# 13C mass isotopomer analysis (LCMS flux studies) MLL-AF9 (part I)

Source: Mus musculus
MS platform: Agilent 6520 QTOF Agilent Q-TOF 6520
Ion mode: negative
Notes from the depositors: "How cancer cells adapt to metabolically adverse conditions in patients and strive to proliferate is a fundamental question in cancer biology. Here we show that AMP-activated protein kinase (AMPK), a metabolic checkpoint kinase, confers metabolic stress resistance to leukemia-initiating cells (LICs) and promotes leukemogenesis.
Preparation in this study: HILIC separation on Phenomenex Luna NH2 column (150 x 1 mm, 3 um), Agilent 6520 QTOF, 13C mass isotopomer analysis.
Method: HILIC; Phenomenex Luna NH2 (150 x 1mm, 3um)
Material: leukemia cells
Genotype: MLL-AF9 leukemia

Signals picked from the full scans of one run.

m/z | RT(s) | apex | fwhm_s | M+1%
806.542 | 231 | 2.5e3 | 18 | -
630.385 | 231 | 1.3e3 | 25 | 58
224.164 | 232 | 2.5e3 | 24 | -
331.147 | 232 | 2.4e3 | 13 | -
689.493 | 232 | 1.9e3 | 28 | 65
796.545 | 232 | 1.8e3 | 16 | -
796.443 | 232 | 1.8e3 | 17 | -
284.092 | 232 | 1.4e3 | 12 | -
89.024 | 232 | 1.4e3 | 50 | -
221.153 | 233 | 1.8e3 | 31 | -
329.151 | 234 | 5.0e3 | 23 | -
294.178 | 234 | 4.2e3 | 30 | -
715.495 | 234 | 2.7e3 | 9 | -
325.170 | 234 | 1.7e3 | 12 | -
311.171 | 234 | 1.4e3 | 14 | -
688.491 | 235 | 3.9e3 | 25 | -
866.537 | 235 | 1.9e3 | 36 | -
427.320 | 235 | 1.6e3 | 21 | -
662.596 | 235 | 1.3e3 | 11 | -
284.089 | 235 | 1.3e3 | 39 | -
674.512 | 236 | 2.1e3 | 25 | 58
517.148 | 236 | 1.7e3 | 41 | -
236.106 | 236 | 1.4e3 | 7 | -
185.153 | 237 | 3.1e3 | 23 | -
776.541 | 237 | 3.0e3 | 33 | 36
398.288 | 237 | 1.5e3 | 20 | -
864.541 | 238 | 3.7e3 | 37 | 51
838.562 | 238 | 3.3e3 | 23 | 54
236.103 | 238 | 1.5e3 | 27 | -
151.040 | 238 | 1.5e3 | 15 | -
220.145 | 238 | 1.4e3 | 19 | -
271.150 | 238 | 1.3e3 | 11 | -
281.248 | 238 | 1.3e3 | 38 | -
237.084 | 239 | 3.3e3 | 12 | -
768.524 | 239 | 2.7e3 | 23 | -
901.545 | 239 | 2.7e3 | 47 | -
365.117 | 239 | 2.2e3 | 22 | -
756.526 | 239 | 1.9e3 | 55 | -
878.547 | 239 | 1.4e3 | 33 | -
799.547 | 240 | 4.5e3 | 39 | -
